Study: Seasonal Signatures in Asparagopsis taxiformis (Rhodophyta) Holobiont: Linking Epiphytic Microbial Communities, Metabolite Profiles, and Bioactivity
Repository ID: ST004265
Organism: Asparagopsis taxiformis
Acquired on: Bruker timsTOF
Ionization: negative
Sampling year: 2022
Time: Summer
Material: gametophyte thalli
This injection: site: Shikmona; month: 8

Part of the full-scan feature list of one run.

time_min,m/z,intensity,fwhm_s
6.65,276.819,6.1e3,21
6.68,238.754,1.3e5,8
6.68,240.752,1.2e5,8
6.68,586.519,1.2e5,7
6.68,584.521,8.9e4,7
6.68,588.517,8.5e4,7
6.68,424.668,4.5e4,7
6.68,236.756,4.1e4,8
6.68,242.750,4.0e4,8
6.68,582.523,3.7e4,7
6.68,590.515,3.3e4,7
6.68,426.666,2.9e4,7
6.68,422.669,2.9e4,7
6.68,344.760,2.2e4,7
6.68,346.758,2.2e4,7
6.68,216.833,1.7e4,61
6.68,112.986,1.2e4,14
6.68,542.569,1.0e4,7
6.68,214.835,9.4e3,65
6.68,218.831,9.3e3,55
6.68,442.679,8.9e3,8
6.68,540.572,8.7e3,7
6.68,506.592,8.4e3,7
6.68,504.594,8.3e3,7
6.68,265.148,8.1e3,5
6.68,428.664,7.1e3,8
6.68,274.822,7.0e3,18
6.68,342.761,6.9e3,8
6.68,348.756,6.4e3,8
6.68,444.676,6.2e3,8
6.68,440.681,6.1e3,8
6.74,541.706,5.8e3,7
6.78,512.685,1.4e4,3
6.78,510.686,7.6e3,7
6.80,286.740,9.5e3,59
6.80,288.738,5.3e3,49
6.82,211.134,2.9e4,7
6.82,276.800,1.2e4,77
6.82,167.144,9.9e3,7
6.82,376.731,8.5e3,8
6.82,378.729,8.0e3,8
6.82,154.064,5.5e3,7
6.85,514.699,2.8e4,6
6.85,526.736,2.0e4,9
6.85,512.701,2.0e4,5
6.85,352.849,1.5e4,6
6.85,524.738,1.3e4,9
6.85,606.662,9.7e3,10
6.85,608.660,9.0e3,10
6.85,350.851,8.2e3,5
6.85,354.847,7.4e3,6
6.85,206.950,7.2e3,138
6.87,334.726,5.5e3,16
6.91,286.839,1.0e4,6
6.91,284.841,6.5e3,7
6.93,311.169,8.8e3,9
6.96,238.754,5.7e4,7
6.96,240.752,5.3e4,8
6.96,236.756,1.8e4,8
6.96,242.750,1.7e4,8
6.96,188.940,1.4e4,163
6.96,584.504,7.4e3,6
6.96,422.669,6.2e3,6
6.96,586.503,6.1e3,6
6.96,582.505,5.8e3,6
6.96,666.427,5.7e3,6
6.98,538.582,1.1e4,7
6.98,540.580,1.1e4,6
6.98,536.584,6.2e3,7
6.98,542.578,5.6e3,7
7.00,305.216,5.6e3,10
7.02,199.171,2.4e4,6
7.04,532.693,2.1e4,7
7.04,530.695,1.4e4,7
7.04,287.223,9.6e3,45
7.04,419.107,9.3e3,7
7.04,344.828,8.1e3,8
7.10,470.725,1.5e4,8
7.10,163.052,7.3e3,5
7.10,555.285,6.0e3,8
7.10,423.660,5.4e3,7
7.18,618.491,2.8e4,6
7.18,616.493,2.0e4,6
7.18,620.489,2.0e4,6
7.18,378.747,1.5e4,6
7.18,380.745,1.4e4,6
7.18,325.185,1.2e4,10
7.18,622.487,8.6e3,6
7.18,614.495,7.8e3,6
7.18,382.743,5.4e3,6
7.20,122.968,5.7e3,151
7.20,454.642,5.6e3,7
7.22,594.609,1.3e4,7
7.22,592.611,1.3e4,7
7.22,712.465,1.1e4,8
7.22,512.685,8.3e3,7
7.22,293.178,7.5e3,8
7.22,456.640,7.5e3,8
7.22,590.613,7.0e3,6
7.22,710.467,6.7e3,8
7.22,714.463,6.6e3,7
7.22,596.607,6.3e3,7
7.22,458.638,6.3e3,7
7.22,514.683,6.0e3,7
7.22,510.686,5.6e3,7
7.25,421.227,3.6e4,5
7.25,343.192,1.6e4,7
7.25,664.479,1.2e4,8
7.25,666.477,9.9e3,8
7.25,668.474,5.7e3,8
7.25,295.228,5.5e3,13
7.27,290.816,1.3e4,10
7.27,292.814,1.2e4,10
7.34,200.838,5.7e3,6
7.34,604.647,5.3e3,13
7.43,339.200,1.5e4,10
7.50,213.186,1.4e4,6
7.54,696.519,9.8e3,40
7.54,698.517,7.4e3,39
7.54,694.521,7.2e3,40
7.56,716.944,7.1e3,9
7.58,280.828,5.5e3,11
7.63,297.244,9.3e3,11
7.67,393.265,1.8e4,11
7.67,473.283,1.2e4,5
7.69,458.673,6.7e3,8
7.71,460.672,9.0e3,9
7.71,462.669,6.1e3,9
7.76,299.202,5.1e4,7
7.80,289.010,9.8e3,7
7.84,447.138,1.0e4,8
7.84,609.015,6.8e3,11
7.86,239.202,8.7e3,9
7.88,233.155,1.5e4,6
7.90,255.233,5.0e4,13
7.92,590.667,1.2e4,8
7.92,592.666,1.1e4,8
7.92,588.669,6.1e3,8
7.99,227.202,7.8e5,6
7.99,594.564,6.4e3,6
7.99,512.757,5.9e3,6
7.99,592.565,5.6e3,6
8.01,491.322,3.6e4,6
8.01,551.344,2.6e4,6
8.01,636.515,1.8e4,6
8.01,160.843,9.7e3,16
8.01,513.304,9.4e3,6
8.01,634.517,8.3e3,6
8.01,642.509,7.2e3,6
8.01,158.845,6.0e3,15
8.01,240.752,6.0e3,23
8.03,638.513,2.2e4,6
8.10,250.145,5.5e3,4
8.14,485.077,6.2e3,5
8.25,311.260,9.6e3,9
8.27,205.160,2.1e5,7
8.32,253.218,2.0e5,11
8.32,281.249,1.3e4,20
8.36,291.197,2.5e4,6
8.38,535.170,1.0e4,7
8.42,303.233,1.7e4,6
8.47,241.218,2.5e5,8
8.51,414.906,1.1e4,5
8.51,800.897,6.7e3,15
8.54,279.233,9.2e4,7
8.54,353.306,2.9e4,8
8.58,433.333,6.8e3,6
8.62,662.513,7.0e3,6
8.62,660.515,5.8e3,6
8.62,664.511,5.8e3,6
8.64,301.218,2.3e4,13
8.66,690.284,6.8e3,187
8.69,439.307,1.2e4,12
8.71,484.306,5.3e3,6
8.73,465.305,1.5e4,8
8.73,477.304,1.1e4,6
8.76,267.233,5.1e4,12
8.76,352.322,1.6e4,6
8.76,412.343,1.6e4,8
8.76,351.291,1.6e4,8
8.81,517.230,1.2e4,8
8.81,597.233,1.2e4,9
8.81,534.245,1.2e4,9
8.81,561.257,7.8e3,9
8.81,553.207,7.7e3,8
8.84,305.249,5.5e3,11
8.89,479.320,2.2e4,6
8.89,649.298,8.4e3,5
8.91,126.905,7.3e5,160
8.94,255.233,7.5e6,8
8.94,585.528,5.7e4,8
8.94,533.455,1.5e4,5
8.94,295.226,9.6e3,8
8.94,323.221,9.6e3,10
8.94,561.438,9.0e3,8
8.94,337.236,8.8e3,8
8.94,663.506,7.3e3,8
8.94,729.625,6.7e3,10
8.94,313.192,6.5e3,8
8.94,439.172,6.5e3,8
8.94,345.072,6.1e3,8
8.94,255.612,5.5e3,5
8.94,255.673,5.5e3,7
8.97,491.320,2.3e4,7
9.00,590.446,1.4e4,7
9.03,355.322,7.2e4,7
9.06,493.336,4.9e4,7
9.12,303.233,3.8e4,9
9.15,281.249,1.2e6,9
9.15,655.422,1.1e5,6
9.15,691.398,2.8e4,7
9.15,611.544,1.4e4,9
9.15,477.359,1.0e4,7
9.18,295.264,1.4e4,11
9.18,409.265,1.1e4,69
9.18,124.924,6.6e3,81
9.18,126.922,6.0e3,65
9.21,408.268,3.2e4,66
9.21,461.363,1.7e4,7
9.21,604.462,1.3e4,7
9.27,695.312,3.1e5,7
9.27,681.296,1.1e5,7
9.27,671.267,1.2e4,6
9.27,590.446,5.8e3,9
9.34,467.287,3.2e4,65
9.34,415.307,9.4e3,8
9.34,288.779,9.0e3,86
9.37,307.265,2.4e4,9
9.37,574.451,1.7e4,8
9.40,172.911,3.0e4,23
9.40,516.212,6.2e3,8
9.40,186.926,5.7e3,19
9.43,269.249,4.4e5,9
9.43,443.242,4.3e4,56
9.43,594.266,8.7e3,8
9.43,599.544,7.8e3,9
9.43,577.414,5.9e3,11
9.46,407.266,1.1e5,69
9.46,548.261,2.9e4,8
9.46,453.271,2.3e4,43
9.46,577.251,2.0e4,8
9.46,575.272,1.9e4,8
9.46,621.278,1.6e4,8
9.46,611.248,1.2e4,8
9.46,591.267,8.0e3,11
9.46,550.241,7.1e3,6
9.46,531.246,6.7e3,6
9.46,703.184,5.5e3,8
9.49,479.374,5.6e4,8
9.49,465.359,1.1e4,8
9.49,468.289,1.0e4,66
9.49,491.374,7.4e3,8
9.52,658.277,1.2e4,13
9.52,672.293,9.2e3,11
9.52,561.420,7.6e3,9
9.56,242.176,2.3e4,11
9.56,547.405,1.3e4,9
9.56,499.093,1.1e4,6
9.59,591.430,2.4e4,9
9.62,390.338,1.3e5,6
9.62,436.343,7.7e4,6
9.62,453.325,6.8e4,6
9.62,417.348,5.0e4,6
9.62,765.483,4.1e4,8
9.62,463.354,3.2e4,6
9.62,419.328,1.8e4,6
9.62,545.261,1.3e4,6
9.62,392.316,1.2e4,9
9.62,450.359,1.1e4,6
9.62,406.333,1.0e4,8
9.62,588.467,7.7e3,8
9.62,409.299,7.4e3,8
9.65,575.435,3.0e4,8
9.65,579.222,2.0e4,9
9.65,625.228,1.5e4,9
9.65,552.211,1.3e4,9
9.65,157.124,1.3e4,17
9.65,615.199,1.1e4,9
9.65,617.197,7.7e3,8
9.65,187.877,7.0e3,8
9.68,295.265,1.7e5,13
9.68,567.390,1.3e4,9
9.68,535.196,7.2e3,8
9.68,721.502,6.9e3,9
9.71,339.327,9.5e4,11
9.71,223.029,8.9e3,8
9.75,561.420,4.2e4,8
9.75,574.276,8.8e3,9
9.75,476.276,7.3e3,17
9.75,601.288,6.1e3,17
9.75,647.293,5.8e3,15
9.78,686.308,1.8e5,17
9.78,700.324,1.1e5,17
9.78,369.301,3.1e4,9
9.78,516.288,1.7e4,17
9.78,640.303,1.3e4,15
9.78,605.446,1.2e4,8
9.78,496.282,6.8e3,17
9.78,680.317,5.6e3,19
9.78,556.301,5.5e3,17
9.81,416.353,7.0e4,8
9.81,462.359,3.5e4,8
9.81,479.341,3.4e4,8
9.81,443.364,2.7e4,8
9.81,489.369,2.1e4,9
9.81,616.462,9.6e3,9
9.81,571.276,6.1e3,8
9.84,658.277,2.4e4,13
9.84,672.293,1.6e4,11
9.84,667.421,1.0e4,6
9.84,525.371,6.0e3,11
9.84,365.342,5.7e3,13
9.87,575.435,1.2e5,9
9.87,473.282,1.6e4,7
9.87,404.353,1.4e4,7
9.87,467.341,8.2e3,7
9.87,450.359,7.4e3,9
9.87,431.364,6.5e3,7
9.90,283.264,2.3e6,9
9.90,613.559,5.2e4,9
9.90,757.655,9.7e3,7
9.93,605.238,1.2e4,13
9.93,578.227,8.5e3,13
9.93,651.243,8.4e3,13
9.93,641.214,7.4e3,15
9.93,187.877,5.8e3,13
9.96,383.353,1.8e4,7
9.96,605.282,1.6e4,9
9.96,619.298,7.3e3,9
9.99,793.514,1.5e4,6
10.03,309.280,8.4e4,11
10.03,421.343,1.4e4,6
10.03,630.477,6.5e3,9
10.03,438.359,6.3e3,9
10.03,477.359,5.9e3,8
10.03,663.314,5.4e3,8
10.06,445.369,4.3e4,9
10.06,561.455,1.5e4,8
10.09,367.358,1.8e4,19
10.12,589.451,2.9e4,9
10.15,418.369,2.6e4,8
10.15,112.986,2.1e4,108
10.15,507.405,2.1e4,8
10.15,464.374,1.7e4,8
10.15,481.357,1.5e4,8
10.15,491.384,1.1e4,8
10.15,493.390,6.7e3,6
10.18,447.359,3.3e4,8
10.18,420.348,1.7e4,8
10.18,434.364,1.4e4,8
10.18,451.293,1.3e4,117
10.18,437.330,1.3e4,8
10.18,609.233,1.1e4,9
10.18,563.227,8.5e3,8
10.22,405.286,9.2e3,72
10.25,375.294,9.6e4,77
10.25,575.471,1.8e4,9
10.25,335.296,9.2e3,8
10.28,311.296,6.0e4,8
10.28,547.422,9.2e3,94
10.28,667.264,5.5e3,8
10.31,389.309,2.4e5,74
10.31,670.509,2.9e4,8
10.31,515.414,2.9e4,8
10.34,686.309,9.1e4,17
10.34,700.325,5.3e4,17
10.34,697.408,7.8e3,8
10.34,407.353,6.1e3,6
10.37,603.467,2.3e4,13
10.40,631.462,1.2e4,11
10.40,655.422,1.0e4,11
10.40,647.457,5.4e3,11
10.44,297.280,7.4e4,8
10.44,657.477,1.9e4,9
10.44,323.296,1.1e4,15
10.44,616.462,1.0e4,9
10.47,491.374,7.3e3,9
10.47,377.295,6.1e3,74
10.50,519.391,3.3e5,106
10.50,391.311,1.5e4,79
10.53,837.573,9.9e3,17
10.53,668.318,8.2e3,9
10.53,663.488,7.9e3,101
10.53,823.557,7.1e3,13
10.53,833.366,6.4e3,8
10.53,661.472,5.9e3,9
10.53,832.677,5.7e3,87
10.53,682.334,5.3e3,17
10.56,329.288,1.0e5,49
10.56,645.477,5.7e4,8
10.56,579.358,2.5e4,96
10.59,671.493,2.3e4,9
10.59,422.840,1.2e4,9
10.62,450.296,2.2e4,116
10.66,522.393,1.2e4,112
10.66,620.484,7.4e3,88
10.69,326.270,5.7e3,13
10.72,659.493,4.1e4,9
10.72,721.501,9.2e3,20
10.72,787.672,8.3e3,69
